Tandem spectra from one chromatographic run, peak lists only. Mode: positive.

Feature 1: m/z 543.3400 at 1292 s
525.4326 (100), 526.3753 (43), 482.3101 (32), 283.3053 (27), 487.0598 (20), 524.5987 (20), 531.5281 (19), 511.5023 (16), 485.3800 (15), 507.4679 (15), 508.3665 (14), 215.1949 (13), 467.4669 (12), 497.8260 (12), 534.9880 (11), 483.3846 (11), 480.4244 (11), 441.4106 (10), 431.5216 (10), 445.3516 (9), 403.4767 (8), 532.1437 (8)

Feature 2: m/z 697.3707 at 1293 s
639.3182 (100), 611.3229 (64), 255.2308 (56), 369.1812 (34), 697.3681 (30), 103.0387 (23), 583.2549 (21), 256.2337 (20), 433.1558 (11), 269.2456 (7), 577.5266 (6), 599.4971 (5), 182.1890 (4), 184.9219 (4), 180.9990 (4), 262.8206 (4), 114.9088 (4), 356.9910 (4), 118.1244 (3), 105.1450 (3), 113.8853 (3), 455.3155 (3)

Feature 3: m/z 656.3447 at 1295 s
199.1321 (100), 215.1271 (37), 255.2312 (12), 367.2823 (11), 243.1583 (9), 133.0857 (8), 473.3180 (8), 169.1206 (6), 132.1687 (6), 564.8852 (5), 272.3247 (5), 538.4234 (5), 437.8046 (5), 654.6095 (5)

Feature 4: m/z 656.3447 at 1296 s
639.4450 (100), 638.5229 (21), 199.1247 (18), 463.3654 (18), 597.3809 (10), 581.4016 (9), 215.1620 (9), 600.3093 (8), 605.5099 (7), 479.3774 (7), 621.5992 (6), 595.3912 (5), 598.5749 (5), 544.4356 (5), 610.2327 (4), 596.4956 (4), 471.4681 (3), 243.2358 (3), 611.6800 (3), 587.5691 (3), 497.3476 (3), 303.2915 (3)

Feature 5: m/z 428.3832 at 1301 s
411.4301 (100), 410.3991 (81), 285.1545 (35), 270.2912 (32), 319.0481 (26), 383.3551 (20), 372.4074 (18), 269.2531 (15), 393.4362 (15), 369.2451 (15), 341.0610 (15), 392.3958 (14), 365.4107 (14), 316.3193 (14), 368.4053 (12), 288.3015 (9), 306.3297 (9), 396.2577 (8), 370.4385 (8), 299.2084 (8), 382.4714 (7), 364.7698 (7)

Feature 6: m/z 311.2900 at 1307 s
293.2555 (100), 275.3293 (43), 191.1946 (14), 109.0888 (14), 123.0982 (13), 137.1098 (11), 251.1597 (9), 205.1933 (8), 135.0685 (7), 95.0920 (6), 149.1823 (6), 179.1371 (6), 294.2388 (5), 227.2292 (5), 127.1009 (5), 253.3091 (5), 209.2273 (5), 279.2559 (4), 121.0534 (4), 213.1865 (4), 125.1646 (3), 241.2916 (3)

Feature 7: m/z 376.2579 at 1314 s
358.2685 (100), 293.1828 (51), 359.2617 (40), 302.2483 (31), 357.3969 (20), 318.2413 (17), 348.1441 (15), 292.3368 (14), 316.2591 (12), 330.3181 (12), 340.2960 (12), 120.0884 (10), 233.2542 (10), 341.2033 (10), 335.3323 (9), 109.1176 (9), 151.1352 (8), 344.0302 (8), 333.2677 (8), 317.1277 (8), 320.2818 (8), 113.0859 (7)

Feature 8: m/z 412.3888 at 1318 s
395.2746 (100), 394.3553 (76), 352.4357 (24), 364.4193 (22), 365.3770 (16), 393.3988 (9), 370.3530 (9), 354.3428 (8), 269.0619 (8), 376.4646 (8), 377.4468 (8), 324.3701 (6), 356.2083 (6), 289.9803 (6), 367.4245 (5), 299.3342 (5), 314.3278 (4), 349.2440 (4), 253.2903 (3), 171.1796 (3), 353.3691 (3), 286.2381 (3)

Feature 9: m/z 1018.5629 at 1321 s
777.6215 (100), 1018.5568 (88), 833.5951 (60), 493.4137 (34), 549.5128 (26), 986.7234 (21), 1001.8768 (20), 1000.8441 (19), 608.7183 (17), 972.8354 (17), 595.0501 (15), 720.6338 (15), 283.3186 (15), 881.8676 (15), 338.3042 (14), 933.7083 (14), 872.7128 (13), 982.7903 (13), 745.7760 (13), 902.7842 (12), 961.8921 (12), 667.8295 (12)

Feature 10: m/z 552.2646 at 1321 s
441.2359 (100), 506.2598 (44), 167.9790 (42), 463.2179 (28), 552.2649 (18), 176.9916 (12), 185.9894 (10), 124.9370 (8), 90.9764 (8), 296.3298 (8), 226.0208 (7), 184.0727 (7), 509.2222 (6), 106.0495 (3), 255.2307 (3), 95.0852 (2), 534.5947 (2), 308.2932 (2), 484.2773 (2), 109.1007 (2), 367.3199 (2), 334.2104 (2)

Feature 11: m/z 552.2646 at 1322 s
506.3248 (100), 534.4177 (92), 484.3858 (33), 441.2904 (25), 367.3160 (20), 535.5043 (13), 507.3843 (12), 533.4307 (9), 494.5483 (8), 447.2887 (7), 468.4918 (7), 510.5050 (6), 509.3346 (6), 496.3316 (6), 517.5249 (5), 543.9874 (5), 167.9637 (4), 442.3014 (4), 491.5111 (4), 255.2436 (3), 439.4868 (3), 495.5668 (3)

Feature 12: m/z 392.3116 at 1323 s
374.2885 (100), 262.1767 (81), 250.1570 (28), 375.2581 (17), 221.1404 (12), 220.1651 (7), 261.1390 (7), 347.3887 (6), 276.2321 (6), 337.0777 (6), 280.1610 (5), 236.1389 (5), 233.1484 (5), 238.1793 (5), 222.0900 (5), 357.2585 (4), 149.0218 (4), 373.3334 (3), 192.1522 (3), 264.1669 (3), 308.2661 (3), 164.0775 (3)

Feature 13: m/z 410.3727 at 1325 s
392.3494 (100), 352.3537 (81), 393.3155 (32), 391.3950 (26), 350.2915 (10), 369.1671 (10), 374.3781 (9), 375.4040 (9), 351.3127 (7), 378.4375 (6), 335.2988 (5), 365.3923 (5), 281.2494 (4), 382.3144 (4), 294.3000 (4), 354.3219 (4), 363.4220 (3), 297.3082 (3), 400.9457 (3), 346.3961 (3), 169.1900 (3), 138.0951 (3)

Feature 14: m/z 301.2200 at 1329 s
217.1215 (100), 216.1138 (13), 135.0799 (10), 153.1270 (7), 283.2048 (6), 149.0592 (5), 245.1528 (5), 203.1061 (5), 189.0903 (4), 227.1427 (4), 123.0800 (4), 231.1372 (4), 149.0958 (3), 179.1424 (3), 188.0824 (3), 201.1264 (3), 95.0853 (3), 140.1427 (3), 189.1268 (3), 123.1165 (3), 137.1320 (3), 161.1320 (2)

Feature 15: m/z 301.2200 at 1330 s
217.1367 (100), 283.2337 (58), 245.0324 (17), 153.1264 (14), 135.0828 (11), 227.2379 (9), 179.1621 (8), 149.1116 (8), 201.1750 (8), 203.1219 (7), 140.1082 (6), 231.1696 (6), 273.3313 (5), 161.0700 (5), 189.1166 (5), 216.2594 (5), 205.2490 (4), 259.2513 (4), 163.1377 (4), 175.1985 (4), 217.8821 (3), 255.1298 (3)

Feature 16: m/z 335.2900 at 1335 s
317.2931 (100), 299.2864 (19), 123.1239 (11), 251.2393 (8), 235.2216 (8), 265.2274 (8), 95.1133 (8), 279.2529 (8), 179.1563 (7), 109.1029 (7), 237.2014 (7), 221.1885 (7), 137.1281 (6), 207.2155 (6), 81.0753 (6), 209.1534 (5), 193.2243 (5), 223.2012 (5), 195.1729 (5), 233.2019 (4), 149.1909 (4), 161.1897 (4)

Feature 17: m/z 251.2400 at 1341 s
233.2149 (100), 167.1325 (26), 154.1380 (21), 123.1283 (14), 137.0840 (11), 109.0967 (10), 193.2022 (9), 111.1197 (8), 149.1122 (7), 234.1460 (7), 97.1000 (7), 177.1795 (6), 191.2365 (5), 125.0668 (5), 139.0976 (5), 153.1325 (5), 194.1810 (4), 151.1637 (4), 207.2451 (4), 57.0804 (4), 121.1122 (4), 195.1942 (3)

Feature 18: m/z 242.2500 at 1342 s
224.1648 (100), 225.2270 (43), 184.2152 (25), 200.1999 (17), 164.1979 (12), 207.2110 (10), 150.1833 (9), 143.9705 (7), 138.1137 (6), 214.2736 (6), 113.1482 (6), 208.1650 (5), 158.1623 (5), 198.1000 (5), 126.1583 (4), 143.1581 (4), 201.0660 (4), 225.9612 (3), 112.0802 (3), 171.1770 (3), 152.1506 (3), 122.1445 (2)

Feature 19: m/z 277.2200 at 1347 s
203.1349 (100), 259.2161 (57), 165.0499 (18), 111.0595 (12), 135.0323 (11), 149.0718 (11), 137.1105 (10), 193.1421 (9), 151.1041 (7), 155.0929 (6), 191.1492 (5), 175.1116 (5), 221.1158 (5), 189.1402 (5), 177.2212 (4), 163.1467 (4), 123.0621 (4), 235.1847 (3), 179.1466 (3), 161.1128 (3), 205.2213 (3), 219.2040 (3)

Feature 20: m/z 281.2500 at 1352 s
263.2604 (100), 235.2449 (48), 264.2544 (41), 245.2451 (22), 207.1755 (16), 246.2638 (15), 197.1058 (13), 151.1409 (12), 169.1392 (10), 211.1618 (9), 183.1398 (9), 165.1181 (9), 137.1127 (9), 225.2268 (9), 123.0690 (8), 179.1712 (8), 111.1206 (6), 155.0753 (6), 141.1413 (4), 193.1056 (4), 224.2437 (4), 181.2315 (3)

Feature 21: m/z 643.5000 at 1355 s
531.4807 (100), 557.5393 (19), 445.3994 (15), 378.3357 (5), 489.4860 (5), 309.3329 (4), 501.4825 (4), 475.4218 (4), 634.8275 (3), 532.4357 (2), 625.6230 (2), 587.5475 (2), 613.7457 (2), 377.3961 (2), 490.4870 (1), 514.4803 (1), 626.5103 (1)

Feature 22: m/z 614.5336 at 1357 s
502.5092 (100), 475.4473 (76), 501.5471 (10), 597.5347 (10), 460.4705 (9), 415.3798 (9), 596.5626 (7), 503.4449 (6), 140.0822 (4), 599.6130 (3), 357.1051 (3), 358.2096 (3), 476.3720 (3), 359.2074 (2), 363.3490 (2), 256.2291 (2), 255.2857 (2), 257.2754 (2), 554.5439 (2), 542.6029 (2), 389.3999 (1), 283.2231 (1)

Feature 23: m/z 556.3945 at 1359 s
104.1068 (100), 556.3956 (56), 184.0728 (19), 124.9995 (1)

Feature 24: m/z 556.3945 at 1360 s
539.4596 (100), 538.4885 (57), 513.4242 (46), 497.3300 (42), 371.3759 (19), 184.1129 (17), 498.4384 (17), 496.4679 (11), 537.4669 (11), 415.3236 (10), 521.4299 (9), 510.4309 (8), 520.2272 (8), 547.4542 (7), 444.3257 (7), 427.2657 (7), 471.4384 (6), 493.3763 (6), 479.3718 (6), 421.3317 (6), 472.4975 (5), 495.3901 (4)

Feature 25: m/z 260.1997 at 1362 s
242.2175 (100), 243.1933 (84), 218.1042 (19), 241.1729 (16), 217.2209 (15), 201.1969 (15), 185.2115 (15), 225.1287 (13), 186.2168 (13), 175.1370 (11), 162.1981 (11), 190.1408 (11), 149.1617 (9), 163.2073 (8), 197.2354 (7), 189.1854 (7), 202.0946 (6), 135.1013 (6), 174.1119 (6), 232.2010 (6), 137.1301 (5), 165.1756 (5)

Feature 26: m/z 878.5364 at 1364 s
861.8190 (100), 860.8679 (82), 817.6652 (44), 843.8566 (28), 846.7670 (27), 820.6719 (26), 793.6804 (24), 441.4246 (19), 818.4917 (18), 593.5115 (18), 498.5947 (17), 791.6663 (15), 552.3627 (15), 679.6320 (14), 744.3041 (14), 641.6170 (14), 544.5573 (13), 834.4027 (12), 536.3990 (11), 561.3365 (11), 690.7039 (11), 419.3285 (11)

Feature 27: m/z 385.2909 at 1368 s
367.3137 (100), 368.2664 (27), 329.2134 (21), 349.3170 (14), 217.0359 (13), 325.2950 (13), 259.1805 (10), 357.3446 (9), 283.2636 (8), 343.2240 (7), 341.2652 (7), 297.1793 (6), 339.2850 (6), 273.2427 (6), 241.1585 (6), 327.2878 (5), 215.2126 (4), 326.3056 (4), 103.1304 (4), 255.2296 (4), 219.1070 (4), 338.3471 (4)

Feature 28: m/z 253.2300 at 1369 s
235.2328 (100), 196.1606 (66), 181.1768 (52), 180.2048 (34), 138.1485 (34), 236.2101 (32), 178.2129 (19), 195.0700 (19), 139.0958 (16), 154.1405 (15), 153.1418 (14), 211.0845 (10), 140.1381 (9), 141.0970 (7), 151.1501 (7), 156.1832 (6), 197.1068 (6), 155.1388 (6), 193.2428 (5), 217.2102 (5), 194.2230 (4), 210.2193 (4)

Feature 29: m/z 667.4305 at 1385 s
649.4023 (100), 609.4898 (85), 517.5288 (52), 650.4014 (31), 618.5767 (22), 607.5260 (21), 476.5681 (20), 631.4391 (19), 632.6243 (19), 482.4505 (15), 639.4129 (13), 593.5692 (12), 580.4077 (11), 606.6661 (11), 591.5369 (11), 651.6011 (11), 576.5126 (10), 375.8516 (10), 611.6110 (10), 555.5684 (9), 640.7380 (9), 543.7098 (8)

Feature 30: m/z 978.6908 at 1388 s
961.7734 (100), 283.2066 (70), 415.3340 (8), 960.5237 (6), 917.7476 (5), 679.5269 (4), 327.3356 (3), 371.3770 (2), 284.0186 (2), 962.5953 (2), 459.2700 (2), 397.2252 (2), 503.2816 (2), 309.2098 (2), 943.8024 (2), 631.6141 (1), 635.4064 (1), 856.7374 (1), 877.6796 (1), 617.4476 (1), 741.7521 (1), 921.5831 (1)

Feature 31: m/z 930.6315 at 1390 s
913.7739 (100), 283.3102 (52), 913.1326 (10), 631.4520 (4), 914.4629 (4), 415.4132 (2), 869.6807 (2), 825.7603 (2), 587.5742 (2), 543.5054 (1), 437.2603 (1), 481.3676 (1), 569.4519 (1), 525.3549 (1)

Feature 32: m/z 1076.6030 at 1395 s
1059.7878 (100), 283.2338 (71), 1058.7150 (28), 877.7018 (23), 991.5571 (20), 994.7875 (19), 1015.6365 (15), 1014.0630 (12), 1035.8829 (11), 903.7972 (10), 933.7767 (10), 765.2855 (10), 632.5094 (10), 327.3405 (9), 381.3344 (9), 227.1380 (9), 1037.9489 (8), 593.6572 (8), 1019.4237 (8), 1047.7676 (8), 971.9847 (8), 958.7395 (8)

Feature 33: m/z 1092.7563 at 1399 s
1075.8849 (100), 309.2700 (64), 353.3143 (12), 441.3217 (6), 767.5397 (5), 335.2843 (5), 485.4330 (4), 1074.6766 (4), 397.2634 (4), 1031.8430 (4), 573.4968 (4), 529.4846 (2), 617.5774 (2), 705.6436 (2), 310.0588 (2), 987.9508 (2), 291.2161 (2), 265.2050 (2), 661.4728 (2), 1076.7330 (2), 793.7598 (2), 351.2471 (2)

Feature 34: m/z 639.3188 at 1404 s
611.3882 (100), 583.3404 (28), 369.1999 (12), 621.3873 (5), 433.2213 (4), 612.3527 (2), 527.3087 (2), 555.4050 (1)

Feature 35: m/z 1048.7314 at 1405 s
1031.8274 (100), 309.3252 (62), 353.3118 (10), 441.3578 (7), 335.3455 (5), 723.5430 (4), 485.3329 (3), 397.2993 (3), 987.9080 (3), 573.3835 (2), 943.8464 (2), 661.5424 (2), 529.4841 (2), 291.3305 (1), 705.5634 (1), 617.5709 (1), 1030.3678 (1), 749.5059 (1), 310.3716 (1), 265.2457 (1), 1032.7627 (1), 899.7640 (1)

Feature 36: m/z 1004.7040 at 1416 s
987.7974 (100), 309.2670 (67), 353.2914 (10), 987.1404 (10), 441.3247 (9), 335.2968 (5), 485.2997 (4), 679.4517 (4), 943.7871 (3), 309.9595 (3), 397.3317 (3), 529.3257 (2), 899.6875 (2), 617.4814 (2), 573.5442 (2), 988.7460 (1), 265.1861 (1), 291.3004 (1), 351.2856 (1)

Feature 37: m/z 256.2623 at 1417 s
238.2970 (100), 196.1817 (97), 239.2206 (54), 154.1867 (17), 198.2419 (17), 157.1655 (6), 221.2534 (6), 112.1182 (6), 226.2292 (5), 167.1134 (5), 194.1724 (4), 143.0331 (4), 210.2488 (3), 164.1832 (3), 183.1887 (3), 159.1495 (3), 239.9505 (3), 211.8066 (3), 83.0980 (3), 208.9589 (2), 122.1095 (2)

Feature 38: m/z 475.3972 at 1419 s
363.3184 (100), 321.3144 (24), 460.4419 (19), 403.4856 (8), 419.2635 (6), 209.1296 (4), 457.3277 (4), 364.3568 (2), 461.5067 (1), 361.8765 (1), 291.2129 (1)

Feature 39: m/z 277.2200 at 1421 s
175.1285 (100), 259.2797 (40), 151.0623 (26), 165.1539 (21), 163.1552 (19), 149.1215 (14), 135.0764 (11), 175.8918 (9), 137.1303 (8), 193.2203 (6), 203.1145 (5), 221.2202 (5), 123.1365 (4), 69.0845 (4), 235.1973 (4), 178.9818 (4), 147.0914 (4), 249.2985 (4), 217.2709 (3), 219.2697 (3), 189.2228 (3), 146.1715 (3)

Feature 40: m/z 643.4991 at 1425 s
531.4845 (100), 557.5558 (81), 490.4840 (35), 613.6110 (27), 587.5474 (22), 475.4127 (17), 378.3141 (17), 460.5125 (16), 445.4077 (13), 501.5089 (7), 615.6420 (7), 625.5929 (7), 530.6711 (5), 516.5378 (5), 504.4955 (5), 488.4529 (4), 532.1998 (4), 570.5482 (3), 489.5172 (3), 558.6002 (3), 556.8229 (3), 569.5085 (2)

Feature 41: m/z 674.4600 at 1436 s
601.5097 (100), 545.3528 (87), 657.4588 (87), 639.5374 (33), 600.8535 (27), 656.4562 (22), 583.4690 (17), 527.4694 (8), 616.5946 (7), 602.5938 (6), 666.2314 (5), 615.5483 (5), 665.5048 (5), 642.5966 (4), 589.2943 (4), 533.5977 (3), 543.7833 (3), 576.5436 (3), 184.1767 (2), 546.3915 (2), 613.3109 (2), 584.4575 (2)

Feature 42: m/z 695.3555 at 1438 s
678.5185 (100), 677.6121 (92), 676.6188 (49), 639.3905 (40), 687.1683 (29), 571.6032 (21), 660.4617 (19), 662.5760 (19), 597.5841 (19), 621.5146 (18), 549.8261 (17), 635.8183 (16), 367.1727 (15), 510.7852 (13), 594.6733 (13), 593.5510 (12), 307.2902 (12), 404.7263 (11), 479.4178 (11), 595.5920 (11), 573.3438 (11), 509.5103 (11)

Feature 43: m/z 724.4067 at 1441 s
706.6501 (100), 625.7438 (72), 637.4719 (66), 675.5582 (33), 707.5493 (32), 665.6642 (28), 639.5764 (25), 689.4335 (24), 626.7122 (23), 604.7669 (18), 406.3331 (16), 690.7878 (16), 599.5294 (15), 650.6035 (15), 468.3904 (15), 611.5973 (15), 664.7300 (15), 688.3494 (14), 638.5156 (13), 369.3613 (13), 705.6633 (13), 621.5757 (13)

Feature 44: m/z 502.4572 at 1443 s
390.3603 (100), 363.3782 (45), 389.4250 (8), 140.0773 (7), 391.0721 (4), 251.1800 (4), 485.4180 (3), 277.2649 (1)

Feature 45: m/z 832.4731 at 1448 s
196.2211 (100), 355.1294 (66), 659.6027 (45), 814.7289 (37), 815.5916 (35), 195.0827 (35), 791.5863 (29), 647.7254 (25), 747.5889 (21), 772.5533 (20), 589.5663 (20), 745.7958 (20), 800.6776 (19), 281.1251 (16), 281.9141 (14), 673.4479 (14), 796.8682 (14), 799.2657 (14), 805.4143 (13), 577.3502 (11), 503.1606 (11), 590.5178 (10)

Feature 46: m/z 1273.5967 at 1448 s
637.3935 (100), 581.4200 (36), 525.2893 (15), 638.4651 (3), 1256.1628 (2), 582.7948 (2), 1257.1450 (1), 469.2164 (1)

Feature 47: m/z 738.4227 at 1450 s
639.4178 (100), 738.4258 (61), 720.6041 (26), 638.3613 (25), 284.3105 (23), 721.6569 (22), 637.4322 (21), 623.4210 (11), 694.5292 (8), 679.8331 (8), 377.3331 (7), 544.4587 (7), 704.5009 (6), 305.3495 (6), 675.4946 (5), 571.5831 (5), 659.4478 (5), 559.9211 (5), 516.3933 (5), 481.3907 (4), 618.5734 (4), 651.8335 (4)

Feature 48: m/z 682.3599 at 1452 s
581.2405 (100), 525.1785 (44), 393.0851 (21), 337.0228 (13), 637.3027 (11), 469.1184 (6), 239.0463 (2), 147.1162 (2), 102.1273 (2), 295.1074 (1), 184.0739 (1), 526.1609 (1)

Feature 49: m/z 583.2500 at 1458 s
526.1825 (100), 583.2477 (87), 527.1851 (34), 394.0885 (24), 393.0852 (19), 525.1791 (16), 470.1199 (11), 337.0228 (10), 338.0262 (7), 395.0905 (6), 469.1179 (4), 471.1233 (3), 239.0460 (3), 147.1164 (2), 339.0265 (2), 296.1117 (2), 295.1085 (2), 240.0494 (2), 148.1197 (1)

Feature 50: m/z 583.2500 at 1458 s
526.3466 (100), 525.6463 (36), 527.1191 (29), 470.3910 (5), 469.3785 (2), 394.2963 (1), 393.2724 (1), 471.4026 (1)

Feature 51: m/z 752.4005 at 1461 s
735.5975 (100), 744.2166 (90), 307.2843 (86), 734.7543 (40), 637.5751 (37), 693.3474 (33), 171.0988 (28), 694.4685 (22), 678.3602 (20), 733.9423 (20), 227.2696 (16), 691.6869 (16), 638.5705 (15), 654.7386 (14), 565.0159 (13), 357.6747 (13), 492.5566 (13), 413.4558 (13), 445.0413 (13), 697.1055 (12), 647.6008 (12), 649.7501 (12)

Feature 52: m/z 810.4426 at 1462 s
793.5886 (100), 751.5436 (41), 750.2272 (38), 792.5282 (24), 769.7350 (23), 625.6932 (22), 723.4994 (20), 603.6980 (18), 778.7561 (16), 775.8049 (13), 660.4471 (13), 712.7224 (12), 748.4602 (11), 752.5073 (11), 659.2937 (11), 283.3003 (9), 725.6058 (9), 397.3282 (9), 760.5402 (9), 747.5732 (9), 707.3929 (9), 227.2702 (8)

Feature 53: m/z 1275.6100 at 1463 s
638.4170 (100), 639.4194 (74), 637.3716 (73), 582.3127 (41), 581.3081 (35), 583.4338 (15), 525.5651 (15), 470.3083 (5), 527.3375 (4), 526.4165 (3), 469.2283 (3), 1103.9926 (3), 1019.4095 (2), 1244.8085 (2), 376.1871 (2), 659.3821 (2), 1216.1718 (2), 1041.9027 (1)

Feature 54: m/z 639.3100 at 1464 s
583.2474 (100), 527.1851 (31), 582.2448 (22), 639.3101 (16), 526.1818 (13), 394.0884 (8), 395.0905 (7), 393.0847 (4), 338.0255 (3), 471.1222 (3), 337.0225 (2), 339.0278 (2), 470.1189 (2), 525.1779 (1), 581.2445 (1)

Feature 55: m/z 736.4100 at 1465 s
637.3741 (100), 718.6244 (5), 719.5431 (4), 638.4521 (3), 183.9834 (2), 595.5037 (2), 594.4152 (1), 676.4601 (1), 621.5164 (1), 695.3295 (1), 678.6504 (1), 665.4144 (1), 717.7023 (1)

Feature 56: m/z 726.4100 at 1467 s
610.5064 (100), 627.7040 (75), 628.6091 (64), 708.5654 (50), 666.6382 (46), 637.5007 (46), 709.5325 (43), 611.5825 (42), 692.5181 (42), 677.6248 (41), 667.6193 (23), 707.7728 (23), 699.4298 (19), 668.5557 (18), 638.5192 (17), 659.5068 (17), 605.5667 (17), 639.4160 (14), 694.5829 (14), 717.5988 (13), 669.4321 (11), 652.6377 (11)

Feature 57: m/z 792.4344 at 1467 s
607.7083 (100), 774.6497 (54), 775.6277 (32), 659.4152 (27), 606.7058 (21), 594.5579 (19), 693.5610 (13), 605.7852 (12), 757.7656 (11), 732.6826 (11), 748.5968 (10), 283.1800 (10), 749.5397 (9), 707.2740 (9), 597.8278 (9), 735.5300 (8), 663.1216 (8), 651.6139 (8), 718.6660 (8), 731.9435 (7), 672.7277 (7), 475.4579 (7)

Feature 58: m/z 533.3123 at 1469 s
420.3036 (100), 392.3223 (66), 377.3017 (42), 378.3062 (39), 420.3806 (34), 525.1663 (34), 182.1900 (29), 421.3078 (25), 126.1282 (18), 419.2962 (16), 309.2772 (16), 421.3837 (14), 106.9022 (12), 469.0919 (12), 174.8301 (10), 459.4343 (10)

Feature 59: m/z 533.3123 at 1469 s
420.4021 (100), 392.3894 (54), 515.4920 (36), 421.3721 (24), 419.4246 (19), 514.7728 (14), 516.5193 (12), 524.9191 (9), 391.4385 (9), 377.3926 (8), 475.3936 (8), 351.3627 (8), 473.4029 (6), 265.2715 (4), 497.6837 (4), 517.5825 (3), 476.3456 (3), 503.3835 (3), 383.1006 (2), 487.5215 (2), 477.4234 (2), 489.4765 (2)

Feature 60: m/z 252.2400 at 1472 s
180.1518 (100), 138.1105 (30), 153.1187 (29), 140.1282 (20), 180.8159 (6), 155.1697 (5), 234.2129 (2), 235.1437 (1), 153.9807 (1)

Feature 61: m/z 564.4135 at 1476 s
480.4218 (100), 508.4371 (42), 481.1496 (5), 546.4847 (5), 547.3981 (2), 424.3592 (2), 462.4268 (2), 509.3330 (1)

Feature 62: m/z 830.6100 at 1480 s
310.2812 (100), 309.2780 (93), 311.2844 (50), 133.0855 (20), 134.0888 (6), 177.1115 (4), 90.0629 (3), 354.3069 (2), 283.2620 (2), 353.3052 (2), 95.0854 (2), 135.0897 (1), 109.1011 (1), 336.2955 (1), 178.1152 (1)

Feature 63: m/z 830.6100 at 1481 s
813.7356 (100), 309.3054 (25), 310.3188 (24), 311.3154 (14), 812.9014 (10), 354.3733 (2), 443.4590 (2), 814.6447 (2), 769.7317 (2), 442.5145 (2), 441.4317 (2), 355.3398 (2), 353.3532 (1), 725.6543 (1)

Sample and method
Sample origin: Homo sapiens
Instrument: LTQ Orbitrap Velos
Method: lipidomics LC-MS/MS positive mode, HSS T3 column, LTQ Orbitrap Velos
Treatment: icMERS-CoV infection
Material: primary human airway epithelial cells
Time: 24 h
Dataset: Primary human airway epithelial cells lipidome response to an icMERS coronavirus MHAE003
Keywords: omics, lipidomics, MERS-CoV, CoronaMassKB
